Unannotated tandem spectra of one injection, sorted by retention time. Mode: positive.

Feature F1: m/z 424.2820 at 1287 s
357.146 100
358.149 22
96.991 19
237.147 15
220.932 12
81.069 10
90.975 9
327.199 8
266.148 8
86.097 7
89.061 7
111.009 6
195.101 6
172.991 6

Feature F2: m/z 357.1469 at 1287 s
357.147 100
173.077 8
142.150 6
220.934 6
289.151 3
268.938 3
222.937 3
69.069 3
241.131 2
81.069 2
269.138 2
259.115 1
266.772 1
238.941 1

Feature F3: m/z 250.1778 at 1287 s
221.112 100
98.031 71
140.896 47
195.170 44
116.052 43
94.004 18
195.184 17
161.133 16
212.992 16
140.926 9
221.189 7
98.057 7

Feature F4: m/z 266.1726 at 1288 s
266.174 100
98.984 28
85.997 22
129.988 21
156.886 20
202.196 6
157.891 5
217.008 4
166.207 4
86.035 2
86.021 2
156.943 2

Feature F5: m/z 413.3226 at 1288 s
413.323 100
357.147 11
345.240 5
329.166 4
175.953 3
224.093 3
172.009 3
338.279 3
172.114 2
261.128 2
376.179 2
116.051 1
172.204 1
231.122 1

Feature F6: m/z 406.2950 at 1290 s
81.019 100
250.177 46
94.027 31
266.172 15
150.089 12
221.174 11
164.104 10
206.152 10
108.042 7
192.135 7
178.120 7
95.034 7
122.058 7
248.162 7

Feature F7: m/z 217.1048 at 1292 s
80.948 100
117.067 90
143.073 60
71.085 56
136.930 34
117.095 11
80.983 4
136.964 3

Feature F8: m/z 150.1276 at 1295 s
150.126 100
68.981 42
121.089 33
137.104 24
135.101 19
136.099 13
64.934 9
121.116 5
102.021 3
83.937 2
69.022 2
79.056 1
64.962 1

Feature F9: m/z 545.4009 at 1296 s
545.401 100
529.092 9
294.107 8
314.215 6
457.315 5
98.985 4
73.065 4
435.271 4
479.306 4
473.342 3
536.824 2
272.161 2
513.370 2
200.951 2

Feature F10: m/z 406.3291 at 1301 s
81.019 100
360.324 38
250.178 30
94.026 27
406.329 20
362.304 16
178.120 11
206.151 11
361.326 10
164.104 9
192.137 8
150.090 8
136.073 8
221.175 8

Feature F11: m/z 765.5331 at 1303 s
765.532 100
255.119 2
424.887 2
381.240 2
631.714 2
81.070 1
133.085 1
492.882 1
391.307 1
287.043 1
380.262 1
665.425 1
90.974 1
701.133 1

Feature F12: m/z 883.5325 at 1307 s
883.531 100
817.709 4
818.511 3
265.964 3
545.354 3
211.131 3
374.805 3
815.876 3
184.077 3
233.221 2
681.139 2
815.600 2
369.203 2
294.235 2

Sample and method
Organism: Homo sapiens
Mass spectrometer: 6540 Q-TOF LC/MS
Treatment: unstimulated control
Material: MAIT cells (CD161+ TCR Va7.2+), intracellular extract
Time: 16 h
Project: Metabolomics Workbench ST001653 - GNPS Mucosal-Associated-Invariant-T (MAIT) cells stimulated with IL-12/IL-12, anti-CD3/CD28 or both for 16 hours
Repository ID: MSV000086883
